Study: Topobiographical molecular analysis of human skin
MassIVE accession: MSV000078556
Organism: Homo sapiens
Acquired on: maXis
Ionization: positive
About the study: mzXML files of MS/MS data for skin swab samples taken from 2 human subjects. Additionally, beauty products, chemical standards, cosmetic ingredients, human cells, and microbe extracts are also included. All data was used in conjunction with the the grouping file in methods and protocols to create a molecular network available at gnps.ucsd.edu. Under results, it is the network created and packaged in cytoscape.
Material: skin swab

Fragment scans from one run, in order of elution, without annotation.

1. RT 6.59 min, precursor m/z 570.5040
• Mz 133.086; intensity 26
• Mz 177.112; intensity 17
• Mz 221.138; intensity 20
• Mz 265.163; intensity 10
• Mz 309.189; intensity 17
• Mz 315.288; intensity 14
• Mz 371.227; intensity 47
• Mz 372.229; intensity 11
• Mz 509.408; intensity 9
• Mz 553.432; intensity 100
• Mz 554.437; intensity 40
• Mz 555.439; intensity 8
• Mz 568.441; intensity 9
• Mz 568.865; intensity 10

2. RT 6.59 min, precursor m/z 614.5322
• Mz 133.086; intensity 18
• Mz 177.113; intensity 13
• Mz 207.057; intensity 8
• Mz 221.140; intensity 11
• Mz 233.070; intensity 9
• Mz 271.260; intensity 9
• Mz 316.293; intensity 8
• Mz 415.251; intensity 37
• Mz 416.253; intensity 10
• Mz 489.314; intensity 7
• Mz 597.458; intensity 100
• Mz 598.462; intensity 34
• Mz 599.475; intensity 11
• Mz 612.466; intensity 17

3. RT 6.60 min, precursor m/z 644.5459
• Mz 133.085; intensity 30
• Mz 177.112; intensity 29
• Mz 213.223; intensity 12
• Mz 221.138; intensity 14
• Mz 257.247; intensity 22
• Mz 265.164; intensity 11
• Mz 301.274; intensity 19
• Mz 309.191; intensity 11
• Mz 459.280; intensity 11
• Mz 627.469; intensity 100
• Mz 628.474; intensity 38
• Mz 629.472; intensity 13
• Mz 641.482; intensity 24
• Mz 642.486; intensity 12

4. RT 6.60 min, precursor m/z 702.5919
• Mz 133.086; intensity 26
• Mz 177.113; intensity 19
• Mz 183.212; intensity 8
• Mz 221.137; intensity 14
• Mz 265.165; intensity 10
• Mz 271.261; intensity 8
• Mz 309.194; intensity 17
• Mz 315.293; intensity 11
• Mz 353.216; intensity 21
• Mz 365.136; intensity 37
• Mz 503.307; intensity 23
• Mz 685.509; intensity 100
• Mz 686.513; intensity 42
• Mz 687.516; intensity 14

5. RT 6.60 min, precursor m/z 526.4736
• Mz 133.085; intensity 18
• Mz 177.112; intensity 18
• Mz 221.137; intensity 20
• Mz 271.262; intensity 11
• Mz 309.192; intensity 4
• Mz 315.294; intensity 6
• Mz 327.202; intensity 28
• Mz 328.206; intensity 11
• Mz 465.380; intensity 5
• Mz 494.306; intensity 5
• Mz 507.391; intensity 9
• Mz 509.405; intensity 100
• Mz 510.407; intensity 25
• Mz 511.412; intensity 9

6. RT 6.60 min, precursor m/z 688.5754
• Mz 133.085; intensity 58
• Mz 177.113; intensity 61
• Mz 183.217; intensity 24
• Mz 221.140; intensity 50
• Mz 265.163; intensity 34
• Mz 271.262; intensity 40
• Mz 353.219; intensity 28
• Mz 371.222; intensity 26
• Mz 485.305; intensity 32
• Mz 671.489; intensity 79
• Mz 672.496; intensity 35
• Mz 673.507; intensity 29
• Mz 685.513; intensity 100
• Mz 686.521; intensity 49

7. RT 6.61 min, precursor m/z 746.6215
• Mz 133.084; intensity 15
• Mz 161.116; intensity 10
• Mz 177.112; intensity 16
• Mz 221.138; intensity 13
• Mz 223.161; intensity 7
• Mz 270.852; intensity 8
• Mz 315.290; intensity 21
• Mz 397.241; intensity 9
• Mz 547.336; intensity 11
• Mz 641.455; intensity 9
• Mz 729.537; intensity 100
• Mz 730.540; intensity 33
• Mz 731.536; intensity 12
• Mz 743.479; intensity 7

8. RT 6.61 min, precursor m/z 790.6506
• Mz 117.093; intensity 20
• Mz 133.086; intensity 28
• Mz 177.114; intensity 47
• Mz 221.139; intensity 20
• Mz 265.160; intensity 23
• Mz 309.178; intensity 20
• Mz 311.196; intensity 24
• Mz 353.210; intensity 16
• Mz 460.508; intensity 16
• Mz 591.361; intensity 16
• Mz 596.863; intensity 15
• Mz 773.563; intensity 100
• Mz 774.559; intensity 88
• Mz 775.571; intensity 23

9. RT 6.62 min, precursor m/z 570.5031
• Mz 111.078; intensity 6
• Mz 133.039; intensity 14
• Mz 177.050; intensity 19
• Mz 221.061; intensity 7
• Mz 265.070; intensity 8
• Mz 271.171; intensity 10
• Mz 315.178; intensity 7
• Mz 316.182; intensity 5
• Mz 371.095; intensity 34
• Mz 372.100; intensity 7
• Mz 509.231; intensity 5
• Mz 553.234; intensity 100
• Mz 554.239; intensity 36
• Mz 555.236; intensity 5

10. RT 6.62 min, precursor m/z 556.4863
• Mz 133.039; intensity 24
• Mz 177.048; intensity 28
• Mz 221.060; intensity 10
• Mz 257.158; intensity 19
• Mz 265.071; intensity 8
• Mz 301.165; intensity 19
• Mz 302.169; intensity 6
• Mz 327.083; intensity 6
• Mz 371.096; intensity 32
• Mz 451.204; intensity 6
• Mz 539.225; intensity 100
• Mz 540.228; intensity 40
• Mz 541.228; intensity 10
• Mz 553.232; intensity 7

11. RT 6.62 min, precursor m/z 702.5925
• Mz 133.038; intensity 21
• Mz 177.050; intensity 15
• Mz 221.062; intensity 11
• Mz 265.071; intensity 15
• Mz 315.177; intensity 10
• Mz 316.177; intensity 11
• Mz 343.038; intensity 11
• Mz 356.149; intensity 9
• Mz 365.006; intensity 23
• Mz 503.125; intensity 36
• Mz 605.211; intensity 18
• Mz 685.266; intensity 100
• Mz 686.277; intensity 33
• Mz 687.279; intensity 10

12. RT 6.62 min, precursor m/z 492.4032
• Mz 133.037; intensity 17
• Mz 177.049; intensity 11
• Mz 254.050; intensity 6
• Mz 327.086; intensity 6
• Mz 384.098; intensity 11
• Mz 393.111; intensity 8
• Mz 395.087; intensity 8
• Mz 475.177; intensity 7
• Mz 483.681; intensity 100
• Mz 484.178; intensity 45
• Mz 484.682; intensity 20
• Mz 486.156; intensity 31
• Mz 486.659; intensity 28
• Mz 487.158; intensity 8

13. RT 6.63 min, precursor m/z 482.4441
• Mz 133.039; intensity 22
• Mz 155.042; intensity 10
• Mz 177.050; intensity 54
• Mz 199.053; intensity 21
• Mz 221.061; intensity 18
• Mz 265.067; intensity 9
• Mz 271.163; intensity 11
• Mz 283.074; intensity 55
• Mz 284.079; intensity 11
• Mz 384.101; intensity 13
• Mz 431.163; intensity 9
• Mz 463.194; intensity 10
• Mz 465.213; intensity 100
• Mz 466.216; intensity 24

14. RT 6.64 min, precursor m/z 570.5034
• Mz 132.992; intensity 22
• Mz 176.987; intensity 14
• Mz 183.081; intensity 6
• Mz 220.983; intensity 12
• Mz 264.977; intensity 9
• Mz 271.073; intensity 11
• Mz 315.066; intensity 8
• Mz 326.972; intensity 5
• Mz 352.968; intensity 5
• Mz 370.965; intensity 37
• Mz 509.042; intensity 5
• Mz 553.038; intensity 100
• Mz 554.041; intensity 28
• Mz 555.042; intensity 7

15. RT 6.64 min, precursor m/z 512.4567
• Mz 132.992; intensity 22
• Mz 176.986; intensity 16
• Mz 213.070; intensity 3
• Mz 220.981; intensity 9
• Mz 257.065; intensity 11
• Mz 264.977; intensity 5
• Mz 301.060; intensity 6
• Mz 308.967; intensity 3
• Mz 326.969; intensity 16
• Mz 495.039; intensity 100
• Mz 496.042; intensity 25
• Mz 497.042; intensity 5
• Mz 505.513; intensity 4
• Mz 510.046; intensity 4

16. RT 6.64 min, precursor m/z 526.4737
• Mz 132.992; intensity 15
• Mz 176.986; intensity 12
• Mz 183.081; intensity 4
• Mz 220.983; intensity 11
• Mz 227.075; intensity 6
• Mz 238.982; intensity 5
• Mz 264.977; intensity 4
• Mz 271.072; intensity 3
• Mz 315.067; intensity 10
• Mz 326.970; intensity 44
• Mz 327.970; intensity 7
• Mz 509.044; intensity 100
• Mz 510.047; intensity 32
• Mz 511.045; intensity 6

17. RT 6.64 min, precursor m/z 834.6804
• Mz 132.992; intensity 13
• Mz 176.989; intensity 22
• Mz 177.986; intensity 9
• Mz 183.089; intensity 14
• Mz 220.983; intensity 8
• Mz 264.975; intensity 10
• Mz 308.971; intensity 13
• Mz 352.960; intensity 9
• Mz 488.957; intensity 8
• Mz 572.932; intensity 9
• Mz 634.927; intensity 8
• Mz 817.008; intensity 100
• Mz 818.012; intensity 56
• Mz 819.007; intensity 11

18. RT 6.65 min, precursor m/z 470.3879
• Mz 132.991; intensity 11
• Mz 282.975; intensity 4
• Mz 361.964; intensity 4
• Mz 370.978; intensity 7
• Mz 372.951; intensity 4
• Mz 451.043; intensity 72
• Mz 452.046; intensity 24
• Mz 453.046; intensity 4
• Mz 461.511; intensity 35
• Mz 462.010; intensity 11
• Mz 462.512; intensity 9
• Mz 463.986; intensity 13
• Mz 464.490; intensity 10
• Mz 468.057; intensity 100

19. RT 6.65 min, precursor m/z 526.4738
• Mz 133.039; intensity 12
• Mz 177.050; intensity 14
• Mz 183.144; intensity 3
• Mz 221.059; intensity 7
• Mz 265.071; intensity 3
• Mz 271.166; intensity 9
• Mz 272.168; intensity 3
• Mz 315.176; intensity 7
• Mz 316.182; intensity 3
• Mz 327.086; intensity 48
• Mz 328.086; intensity 8
• Mz 509.225; intensity 100
• Mz 510.227; intensity 26
• Mz 511.230; intensity 6

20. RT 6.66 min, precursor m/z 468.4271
• Mz 133.039; intensity 23
• Mz 177.050; intensity 17
• Mz 183.143; intensity 4
• Mz 199.055; intensity 3
• Mz 213.146; intensity 4
• Mz 221.059; intensity 6
• Mz 257.157; intensity 9
• Mz 283.074; intensity 16
• Mz 284.078; intensity 3
• Mz 301.165; intensity 8
• Mz 362.093; intensity 5
• Mz 451.203; intensity 100
• Mz 452.206; intensity 23
• Mz 453.207; intensity 5

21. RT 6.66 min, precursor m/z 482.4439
• Mz 133.039; intensity 16
• Mz 177.050; intensity 17
• Mz 178.053; intensity 4
• Mz 195.054; intensity 3
• Mz 199.052; intensity 3
• Mz 221.059; intensity 6
• Mz 265.072; intensity 5
• Mz 271.166; intensity 7
• Mz 283.075; intensity 51
• Mz 284.078; intensity 8
• Mz 315.180; intensity 8
• Mz 465.214; intensity 100
• Mz 466.218; intensity 25
• Mz 467.221; intensity 6

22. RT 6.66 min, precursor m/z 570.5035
• Mz 133.039; intensity 18
• Mz 177.050; intensity 10
• Mz 221.061; intensity 9
• Mz 265.073; intensity 12
• Mz 271.168; intensity 5
• Mz 283.076; intensity 4
• Mz 309.081; intensity 5
• Mz 315.179; intensity 11
• Mz 327.090; intensity 4
• Mz 371.097; intensity 34
• Mz 372.097; intensity 11
• Mz 553.235; intensity 100
• Mz 554.238; intensity 28
• Mz 555.240; intensity 8

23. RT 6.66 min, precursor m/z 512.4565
• Mz 127.108; intensity 15
• Mz 133.040; intensity 65
• Mz 177.050; intensity 35
• Mz 199.055; intensity 14
• Mz 221.062; intensity 34
• Mz 301.166; intensity 12
• Mz 302.164; intensity 12
• Mz 315.176; intensity 13
• Mz 327.085; intensity 57
• Mz 495.211; intensity 100
• Mz 496.218; intensity 28
• Mz 497.224; intensity 13
• Mz 509.226; intensity 25
• Mz 510.229; intensity 21

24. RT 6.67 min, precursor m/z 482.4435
• Mz 133.087; intensity 13
• Mz 177.112; intensity 14
• Mz 183.210; intensity 4
• Mz 221.139; intensity 4
• Mz 227.236; intensity 3
• Mz 239.153; intensity 4
• Mz 271.264; intensity 5
• Mz 283.175; intensity 45
• Mz 284.178; intensity 8
• Mz 315.291; intensity 7
• Mz 421.352; intensity 4
• Mz 465.378; intensity 100
• Mz 466.381; intensity 23
• Mz 467.387; intensity 8

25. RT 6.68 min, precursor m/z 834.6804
• Mz 133.086; intensity 37
• Mz 177.112; intensity 25
• Mz 265.162; intensity 14
• Mz 309.202; intensity 12
• Mz 315.288; intensity 30
• Mz 397.246; intensity 17
• Mz 459.280; intensity 11
• Mz 597.471; intensity 12
• Mz 737.500; intensity 52
• Mz 738.505; intensity 22
• Mz 817.587; intensity 92
• Mz 818.597; intensity 100
• Mz 818.667; intensity 11
• Mz 819.593; intensity 23

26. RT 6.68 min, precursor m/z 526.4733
• Mz 133.087; intensity 16
• Mz 177.112; intensity 16
• Mz 183.210; intensity 4
• Mz 221.139; intensity 8
• Mz 239.147; intensity 3
• Mz 265.166; intensity 4
• Mz 271.263; intensity 6
• Mz 283.173; intensity 4
• Mz 315.289; intensity 10
• Mz 327.202; intensity 46
• Mz 328.205; intensity 9
• Mz 509.406; intensity 100
• Mz 510.409; intensity 42
• Mz 511.410; intensity 7

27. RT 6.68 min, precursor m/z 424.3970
• Mz 107.090; intensity 7
• Mz 133.085; intensity 16
• Mz 151.096; intensity 7
• Mz 177.111; intensity 24
• Mz 199.130; intensity 9
• Mz 221.135; intensity 15
• Mz 239.150; intensity 81
• Mz 240.153; intensity 15
• Mz 257.248; intensity 14
• Mz 301.275; intensity 10
• Mz 318.196; intensity 13
• Mz 407.336; intensity 100
• Mz 408.339; intensity 19
• Mz 415.248; intensity 10

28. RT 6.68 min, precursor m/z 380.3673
• Mz 118.999; intensity 5
• Mz 133.085; intensity 23
• Mz 151.097; intensity 7
• Mz 169.195; intensity 8
• Mz 177.113; intensity 19
• Mz 195.123; intensity 89
• Mz 196.130; intensity 11
• Mz 213.228; intensity 8
• Mz 257.249; intensity 13
• Mz 319.293; intensity 5
• Mz 323.175; intensity 8
• Mz 363.310; intensity 100
• Mz 364.315; intensity 33
• Mz 378.329; intensity 8

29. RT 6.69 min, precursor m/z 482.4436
• Mz 133.086; intensity 14
• Mz 177.112; intensity 24
• Mz 178.118; intensity 4
• Mz 183.211; intensity 4
• Mz 195.123; intensity 3
• Mz 221.139; intensity 9
• Mz 265.164; intensity 3
• Mz 271.263; intensity 5
• Mz 283.176; intensity 63
• Mz 284.179; intensity 8
• Mz 315.291; intensity 6
• Mz 421.350; intensity 3
• Mz 465.379; intensity 100
• Mz 466.383; intensity 25

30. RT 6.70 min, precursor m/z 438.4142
• Mz 133.086; intensity 34
• Mz 151.095; intensity 6
• Mz 177.111; intensity 16
• Mz 178.114; intensity 3
• Mz 183.209; intensity 6
• Mz 195.121; intensity 3
• Mz 221.135; intensity 3
• Mz 227.238; intensity 3
• Mz 239.149; intensity 89
• Mz 240.152; intensity 16
• Mz 419.340; intensity 3
• Mz 421.352; intensity 100
• Mz 422.354; intensity 40
• Mz 423.355; intensity 7

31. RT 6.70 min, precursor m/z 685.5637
• Mz 131.071; intensity 21
• Mz 133.087; intensity 100
• Mz 177.112; intensity 83
• Mz 183.210; intensity 16
• Mz 221.139; intensity 38
• Mz 227.235; intensity 18
• Mz 265.166; intensity 25
• Mz 271.263; intensity 36
• Mz 272.266; intensity 18
• Mz 309.193; intensity 31
• Mz 315.285; intensity 47
• Mz 441.276; intensity 16
• Mz 503.308; intensity 57
• Mz 504.307; intensity 16

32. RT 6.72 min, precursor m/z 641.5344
• Mz 133.085; intensity 99
• Mz 177.112; intensity 100
• Mz 183.210; intensity 28
• Mz 221.138; intensity 52
• Mz 227.237; intensity 33
• Mz 265.164; intensity 31
• Mz 271.262; intensity 51
• Mz 315.288; intensity 35
• Mz 325.197; intensity 82
• Mz 326.203; intensity 26
• Mz 337.105; intensity 66
• Mz 341.172; intensity 41
• Mz 459.279; intensity 75
• Mz 460.279; intensity 26

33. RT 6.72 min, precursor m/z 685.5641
• Mz 131.067; intensity 15
• Mz 133.087; intensity 82
• Mz 161.122; intensity 16
• Mz 177.113; intensity 100
• Mz 178.117; intensity 14
• Mz 183.211; intensity 28
• Mz 221.139; intensity 53
• Mz 265.166; intensity 46
• Mz 271.260; intensity 25
• Mz 309.192; intensity 20
• Mz 315.288; intensity 32
• Mz 503.308; intensity 59
• Mz 504.313; intensity 26
• Mz 641.487; intensity 13

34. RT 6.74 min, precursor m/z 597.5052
• Mz 133.086; intensity 83
• Mz 177.112; intensity 76
• Mz 183.209; intensity 37
• Mz 221.137; intensity 42
• Mz 265.164; intensity 30
• Mz 271.262; intensity 35
• Mz 309.189; intensity 22
• Mz 315.289; intensity 23
• Mz 327.201; intensity 22
• Mz 353.220; intensity 22
• Mz 371.227; intensity 31
• Mz 415.253; intensity 100
• Mz 416.257; intensity 39
• Mz 465.372; intensity 17

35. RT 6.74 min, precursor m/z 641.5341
• Mz 117.091; intensity 21
• Mz 133.086; intensity 81
• Mz 177.113; intensity 80
• Mz 183.212; intensity 35
• Mz 221.138; intensity 41
• Mz 265.164; intensity 39
• Mz 271.261; intensity 27
• Mz 315.291; intensity 43
• Mz 316.291; intensity 29
• Mz 325.199; intensity 100
• Mz 326.203; intensity 22
• Mz 337.104; intensity 71
• Mz 459.280; intensity 81
• Mz 460.281; intensity 26

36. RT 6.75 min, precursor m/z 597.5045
• Mz 113.131; intensity 15
• Mz 133.086; intensity 73
• Mz 177.112; intensity 71
• Mz 183.212; intensity 41
• Mz 221.138; intensity 45
• Mz 265.164; intensity 25
• Mz 271.262; intensity 32
• Mz 309.192; intensity 14
• Mz 315.290; intensity 37
• Mz 316.289; intensity 15
• Mz 327.205; intensity 10
• Mz 397.256; intensity 10
• Mz 415.255; intensity 100
• Mz 416.257; intensity 18

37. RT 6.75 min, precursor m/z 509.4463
• Mz 117.090; intensity 5
• Mz 127.151; intensity 7
• Mz 133.086; intensity 45
• Mz 134.089; intensity 5
• Mz 177.112; intensity 40
• Mz 183.211; intensity 11
• Mz 221.139; intensity 15
• Mz 239.146; intensity 17
• Mz 265.163; intensity 8
• Mz 271.264; intensity 9
• Mz 283.175; intensity 12
• Mz 315.286; intensity 16
• Mz 327.201; intensity 100
• Mz 328.206; intensity 13

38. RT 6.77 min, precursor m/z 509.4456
• Mz 133.086; intensity 73
• Mz 177.112; intensity 47
• Mz 183.210; intensity 22
• Mz 221.140; intensity 23
• Mz 222.142; intensity 11
• Mz 239.147; intensity 11
• Mz 265.162; intensity 11
• Mz 271.265; intensity 11
• Mz 283.176; intensity 18
• Mz 309.188; intensity 8
• Mz 315.288; intensity 8
• Mz 316.293; intensity 10
• Mz 327.201; intensity 100
• Mz 328.205; intensity 24

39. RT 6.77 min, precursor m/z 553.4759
• Mz 133.086; intensity 78
• Mz 177.112; intensity 57
• Mz 178.122; intensity 10
• Mz 183.212; intensity 18
• Mz 221.139; intensity 33
• Mz 265.166; intensity 19
• Mz 271.266; intensity 25
• Mz 283.174; intensity 18
• Mz 309.189; intensity 10
• Mz 315.292; intensity 26
• Mz 316.298; intensity 16
• Mz 327.200; intensity 20
• Mz 371.227; intensity 100
• Mz 372.233; intensity 21

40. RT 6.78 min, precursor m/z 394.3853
• Mz 133.086; intensity 13
• Mz 134.091; intensity 5
• Mz 151.097; intensity 4
• Mz 177.111; intensity 7
• Mz 183.211; intensity 3
• Mz 195.123; intensity 100
• Mz 196.126; intensity 10
• Mz 197.126; intensity 3
• Mz 377.326; intensity 58
• Mz 378.329; intensity 12
• Mz 379.334; intensity 3

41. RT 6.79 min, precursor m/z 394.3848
• Mz 127.147; intensity 2
• Mz 133.086; intensity 20
• Mz 151.096; intensity 6
• Mz 177.112; intensity 9
• Mz 183.212; intensity 3
• Mz 195.123; intensity 100
• Mz 196.126; intensity 7
• Mz 377.327; intensity 67
• Mz 378.329; intensity 15

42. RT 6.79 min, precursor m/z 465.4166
• Mz 113.133; intensity 4
• Mz 127.148; intensity 5
• Mz 133.086; intensity 47
• Mz 177.112; intensity 21
• Mz 183.212; intensity 7
• Mz 195.125; intensity 5
• Mz 221.137; intensity 9
• Mz 239.151; intensity 14
• Mz 265.166; intensity 4
• Mz 271.265; intensity 5
• Mz 283.176; intensity 100
• Mz 284.178; intensity 10
• Mz 315.293; intensity 6
• Mz 421.347; intensity 5

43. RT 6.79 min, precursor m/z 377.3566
• Mz 107.070; intensity 4
• Mz 113.133; intensity 4
• Mz 133.087; intensity 42
• Mz 134.089; intensity 5
• Mz 151.096; intensity 13
• Mz 163.078; intensity 3
• Mz 177.113; intensity 16
• Mz 178.113; intensity 4
• Mz 183.212; intensity 3
• Mz 184.221; intensity 3
• Mz 195.123; intensity 100
• Mz 196.126; intensity 7
• Mz 197.123; intensity 3
• Mz 375.805; intensity 3

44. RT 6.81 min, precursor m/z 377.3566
• Mz 107.070; intensity 6
• Mz 113.131; intensity 2
• Mz 127.148; intensity 5
• Mz 133.086; intensity 37
• Mz 134.089; intensity 2
• Mz 141.169; intensity 2
• Mz 151.095; intensity 6
• Mz 177.111; intensity 17
• Mz 183.212; intensity 5
• Mz 195.123; intensity 100
• Mz 196.124; intensity 11
• Mz 204.144; intensity 2

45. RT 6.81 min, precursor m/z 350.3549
• Mz 107.069; intensity 2
• Mz 113.132; intensity 2
• Mz 127.147; intensity 4
• Mz 133.086; intensity 12
• Mz 151.096; intensity 100
• Mz 152.102; intensity 5
• Mz 153.107; intensity 3
• Mz 183.209; intensity 5
• Mz 271.261; intensity 3
• Mz 333.300; intensity 22
• Mz 334.304; intensity 8
• Mz 335.304; intensity 3

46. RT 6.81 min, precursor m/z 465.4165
• Mz 113.133; intensity 7
• Mz 133.086; intensity 53
• Mz 177.112; intensity 21
• Mz 183.210; intensity 16
• Mz 195.125; intensity 8
• Mz 221.138; intensity 16
• Mz 227.246; intensity 7
• Mz 239.153; intensity 23
• Mz 283.175; intensity 100
• Mz 315.291; intensity 11
• Mz 399.329; intensity 10
• Mz 400.331; intensity 11
• Mz 417.335; intensity 11
• Mz 445.327; intensity 9

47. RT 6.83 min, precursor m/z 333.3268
• Mz 91.926; intensity 5
• Mz 97.098; intensity 5
• Mz 105.034; intensity 19
• Mz 106.040; intensity 5
• Mz 107.068; intensity 5
• Mz 133.085; intensity 30
• Mz 149.059; intensity 56
• Mz 150.063; intensity 13
• Mz 151.096; intensity 100
• Mz 152.098; intensity 8
• Mz 153.102; intensity 9
• Mz 183.213; intensity 5
• Mz 251.169; intensity 6
• Mz 288.704; intensity 13

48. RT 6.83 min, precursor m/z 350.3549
• Mz 89.061; intensity 4
• Mz 113.133; intensity 4
• Mz 127.148; intensity 4
• Mz 133.087; intensity 13
• Mz 134.084; intensity 2
• Mz 151.097; intensity 100
• Mz 152.099; intensity 9
• Mz 169.117; intensity 2
• Mz 183.213; intensity 7
• Mz 272.264; intensity 2
• Mz 275.271; intensity 2
• Mz 333.299; intensity 32
• Mz 334.303; intensity 4
• Mz 335.298; intensity 3

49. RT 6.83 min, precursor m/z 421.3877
• Mz 113.132; intensity 12
• Mz 127.146; intensity 6
• Mz 133.086; intensity 54
• Mz 134.092; intensity 13
• Mz 151.095; intensity 12
• Mz 177.112; intensity 14
• Mz 183.210; intensity 16
• Mz 195.125; intensity 7
• Mz 221.140; intensity 8
• Mz 239.149; intensity 100
• Mz 240.154; intensity 16
• Mz 277.012; intensity 6
• Mz 315.286; intensity 6
• Mz 366.326; intensity 5

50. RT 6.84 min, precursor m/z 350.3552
• Mz 107.069; intensity 6
• Mz 127.147; intensity 4
• Mz 133.086; intensity 11
• Mz 133.112; intensity 3
• Mz 134.965; intensity 3
• Mz 141.160; intensity 2
• Mz 146.095; intensity 3
• Mz 151.096; intensity 100
• Mz 152.098; intensity 8
• Mz 177.105; intensity 2
• Mz 183.208; intensity 4
• Mz 297.157; intensity 3
• Mz 333.299; intensity 26
• Mz 334.303; intensity 6

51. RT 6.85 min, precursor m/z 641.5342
• Mz 133.086; intensity 55
• Mz 149.058; intensity 18
• Mz 177.110; intensity 100
• Mz 183.210; intensity 30
• Mz 221.139; intensity 53
• Mz 265.164; intensity 29
• Mz 271.263; intensity 33
• Mz 315.290; intensity 53
• Mz 353.214; intensity 19
• Mz 397.244; intensity 19
• Mz 415.249; intensity 26
• Mz 459.282; intensity 74
• Mz 460.283; intensity 22
• Mz 466.389; intensity 21

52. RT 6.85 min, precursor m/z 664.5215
• Mz 133.081; intensity 35
• Mz 218.144; intensity 24
• Mz 298.169; intensity 29
• Mz 325.200; intensity 45
• Mz 341.228; intensity 25
• Mz 361.218; intensity 26
• Mz 365.132; intensity 100
• Mz 498.286; intensity 24
• Mz 500.401; intensity 25
• Mz 513.327; intensity 24
• Mz 617.364; intensity 24
• Mz 660.513; intensity 100
• Mz 661.513; intensity 61
• Mz 662.523; intensity 36

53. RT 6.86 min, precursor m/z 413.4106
• Mz 105.069; intensity 18
• Mz 109.101; intensity 15
• Mz 117.069; intensity 12
• Mz 119.086; intensity 15
• Mz 133.105; intensity 21
• Mz 141.066; intensity 18
• Mz 145.099; intensity 32
• Mz 159.114; intensity 17
• Mz 175.150; intensity 15
• Mz 187.145; intensity 18
• Mz 255.215; intensity 17
• Mz 395.367; intensity 100
• Mz 396.367; intensity 15
• Mz 411.236; intensity 27

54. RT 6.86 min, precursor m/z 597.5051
• Mz 127.148; intensity 20
• Mz 133.086; intensity 100
• Mz 177.112; intensity 81
• Mz 178.114; intensity 21
• Mz 183.213; intensity 21
• Mz 184.212; intensity 38
• Mz 221.139; intensity 82
• Mz 265.167; intensity 26
• Mz 271.265; intensity 23
• Mz 309.185; intensity 24
• Mz 315.291; intensity 22
• Mz 316.292; intensity 21
• Mz 415.255; intensity 93
• Mz 416.254; intensity 41

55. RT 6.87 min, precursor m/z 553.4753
• Mz 89.059; intensity 10
• Mz 133.085; intensity 69
• Mz 177.112; intensity 99
• Mz 183.210; intensity 26
• Mz 195.125; intensity 10
• Mz 221.138; intensity 27
• Mz 265.166; intensity 17
• Mz 271.264; intensity 33
• Mz 283.174; intensity 31
• Mz 309.193; intensity 16
• Mz 315.287; intensity 26
• Mz 371.227; intensity 100
• Mz 372.225; intensity 28
• Mz 373.240; intensity 10

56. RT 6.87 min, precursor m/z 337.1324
• Mz 138.134; intensity 70
• Mz 145.019; intensity 96
• Mz 149.997; intensity 100
• Mz 195.177; intensity 74
• Mz 217.109; intensity 85
• Mz 228.045; intensity 78
• Mz 250.076; intensity 85
• Mz 260.239; intensity 85
• Mz 282.138; intensity 96
• Mz 293.212; intensity 78
• Mz 295.176; intensity 82
• Mz 295.213; intensity 70
• Mz 301.294; intensity 78
• Mz 326.701; intensity 78

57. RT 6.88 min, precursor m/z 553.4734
• Mz 117.087; intensity 14
• Mz 133.087; intensity 98
• Mz 177.112; intensity 79
• Mz 183.211; intensity 41
• Mz 265.164; intensity 17
• Mz 283.175; intensity 15
• Mz 309.194; intensity 16
• Mz 315.289; intensity 26
• Mz 316.293; intensity 19
• Mz 327.202; intensity 14
• Mz 353.222; intensity 17
• Mz 371.227; intensity 100
• Mz 372.229; intensity 18
• Mz 551.361; intensity 14

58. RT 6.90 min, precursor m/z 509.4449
• Mz 133.086; intensity 92
• Mz 141.161; intensity 10
• Mz 177.112; intensity 39
• Mz 183.210; intensity 33
• Mz 195.125; intensity 15
• Mz 221.140; intensity 20
• Mz 239.148; intensity 23
• Mz 271.265; intensity 10
• Mz 283.178; intensity 9
• Mz 315.289; intensity 17
• Mz 316.293; intensity 11
• Mz 327.201; intensity 100
• Mz 328.205; intensity 28
• Mz 421.351; intensity 8

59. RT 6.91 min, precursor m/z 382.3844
• Mz 95.087; intensity 68
• Mz 105.067; intensity 40
• Mz 105.087; intensity 40
• Mz 107.086; intensity 51
• Mz 117.066; intensity 40
• Mz 133.099; intensity 89
• Mz 143.085; intensity 49
• Mz 145.102; intensity 83
• Mz 159.116; intensity 100
• Mz 174.132; intensity 62
• Mz 175.150; intensity 43
• Mz 298.255; intensity 45
• Mz 299.265; intensity 45
• Mz 359.225; intensity 52

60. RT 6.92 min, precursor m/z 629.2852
• Mz 127.110; intensity 47
• Mz 163.073; intensity 57
• Mz 169.102; intensity 45
• Mz 201.048; intensity 45
• Mz 219.188; intensity 47
• Mz 262.118; intensity 55
• Mz 291.193; intensity 75
• Mz 337.102; intensity 60
• Mz 338.108; intensity 100
• Mz 413.384; intensity 55
• Mz 478.375; intensity 51
• Mz 505.796; intensity 45
• Mz 611.467; intensity 47
• Mz 627.474; intensity 47
